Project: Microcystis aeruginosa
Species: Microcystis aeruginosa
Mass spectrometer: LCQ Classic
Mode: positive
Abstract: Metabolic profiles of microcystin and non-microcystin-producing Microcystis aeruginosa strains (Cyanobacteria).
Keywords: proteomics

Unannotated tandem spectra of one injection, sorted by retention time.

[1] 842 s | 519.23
-----
179.8718 5
222.8459 19
223.8370 5
250.7540 22
278.9717 8
336.9222 45
337.9136 8
340.1290 6
364.6923 6
377.0780 6
391.0093 4
402.1653 4
404.9184 48
405.9703 29
407.1118 11
408.0388 21
408.8826 5
419.2053 4
421.4425 15
432.0496 20
433.0035 55
433.9402 73
435.9039 71
447.9235 57
460.0604 15
471.6566 5
473.1568 7
473.9523 55
475.0497 20
475.9343 18
489.5119 8
490.3611 25
491.0397 100
491.9998 16
500.9577 81
502.1146 36
-----

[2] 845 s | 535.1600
-----
224.9088 4
268.9183 7
405.9434 4
421.9467 2
423.9694 19
431.8771 4
449.9182 30
450.9097 3
461.0184 4
490.0115 4
491.0045 10
501.0535 3
507.0588 8
517.0825 100
518.0815 10
-----

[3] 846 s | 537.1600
-----
268.9696 7
390.8556 4
422.8155 3
423.9991 3
424.9127 5
425.9897 5
449.9560 4
450.9266 20
451.8931 18
453.0061 4
462.1315 5
463.0763 2
475.8989 2
491.1414 3
491.9254 5
501.3839 3
502.1277 2
508.0703 8
517.2966 3
518.1077 100
519.0830 35
519.9950 8
-----

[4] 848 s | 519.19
-----
336.3270 7
347.9758 15
364.9348 14
404.6779 74
432.9982 20
433.9565 100
448.0555 9
474.1782 20
474.8641 3
489.9811 6
491.0315 51
492.5616 12
500.2667 44
-----

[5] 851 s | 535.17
-----
226.0346 2
268.8798 5
336.8949 2
353.9796 2
406.0424 3
421.9239 4
423.9199 17
425.0257 2
431.8997 4
446.2738 3
449.9245 26
450.9796 4
452.4316 3
460.9131 4
464.1529 3
489.2869 2
490.0908 3
490.9930 9
492.2241 2
500.9909 2
506.9656 14
508.0627 5
517.0399 100
518.0806 33
-----

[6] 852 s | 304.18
-----
90.9721 20
212.0593 100
212.9626 5
-----

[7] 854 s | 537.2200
-----
266.7853 4
293.8464 7
354.9133 3
376.9874 2
378.4563 6
379.7825 3
422.8893 3
423.8124 4
425.0004 10
425.7411 6
433.1979 10
433.9963 3
435.1244 3
441.0558 5
450.2028 4
450.8585 11
452.0488 6
461.9251 3
468.9259 3
476.0385 11
482.9888 5
490.8300 2
492.0016 15
493.1893 3
508.0640 31
509.1496 13
518.0239 100
519.0182 41
-----

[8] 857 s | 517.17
-----
166.9984 3
179.9599 3
196.9995 8
197.9079 35
209.8648 2
222.9032 100
223.9640 2
249.8645 2
250.7578 48
261.9231 4
266.8906 4
276.8845 7
307.8044 7
332.9969 4
333.9543 3
351.0524 8
362.8951 9
388.8577 8
405.0308 7
405.9506 42
431.9232 17
433.8025 35
445.9929 11
472.8816 23
489.0262 32
499.0302 49
499.9750 3
-----

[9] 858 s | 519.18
-----
197.9086 39
198.8635 22
199.9217 5
222.9237 81
223.9006 57
224.9310 28
250.8045 29
251.8060 30
252.8644 14
267.2871 6
294.8973 7
351.7966 11
363.8277 9
364.8318 26
382.0016 7
389.9616 13
390.9290 10
405.9649 22
406.9332 42
407.9830 63
433.0933 18
433.9074 30
435.0281 29
435.9156 41
447.0318 15
448.0073 8
473.0390 10
474.0032 35
474.9461 27
475.9041 51
485.0054 9
490.0195 32
491.0367 30
499.9693 55
501.0737 100
502.0132 5
-----

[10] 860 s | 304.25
-----
91.1647 18
212.0328 100
212.9437 14
-----

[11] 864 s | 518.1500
-----
198.0136 33
199.1178 3
221.0301 4
222.9502 100
223.8626 7
224.8549 6
250.7428 53
263.8221 4
266.7646 3
292.9250 3
293.9624 3
307.2914 8
322.9839 3
333.0109 15
336.0354 4
346.0222 5
351.0468 7
352.0266 9
390.9950 3
401.9196 3
406.0211 40
407.0779 18
417.0560 4
432.6655 12
433.8563 45
434.8773 18
442.1074 3
445.7330 3
460.1561 6
472.8044 17
474.0854 21
475.9496 3
489.0955 36
490.7825 10
498.8763 39
500.8408 15
-----

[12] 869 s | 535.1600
-----
152.0301 3
196.8185 11
197.7723 4
199.0026 3
199.8129 2
224.9394 6
245.9501 4
264.8224 14
265.9011 11
268.8198 4
293.0222 4
293.7167 3
323.0999 3
337.7850 4
359.8783 6
406.0745 5
421.8537 4
423.9324 26
424.8420 2
431.9570 5
445.9503 4
449.8631 41
453.0009 4
461.5549 8
474.8781 4
483.2706 2
489.1788 9
490.0660 13
491.0454 18
492.1042 13
505.9925 2
507.1087 12
515.8909 18
517.0535 100
517.9729 31
-----
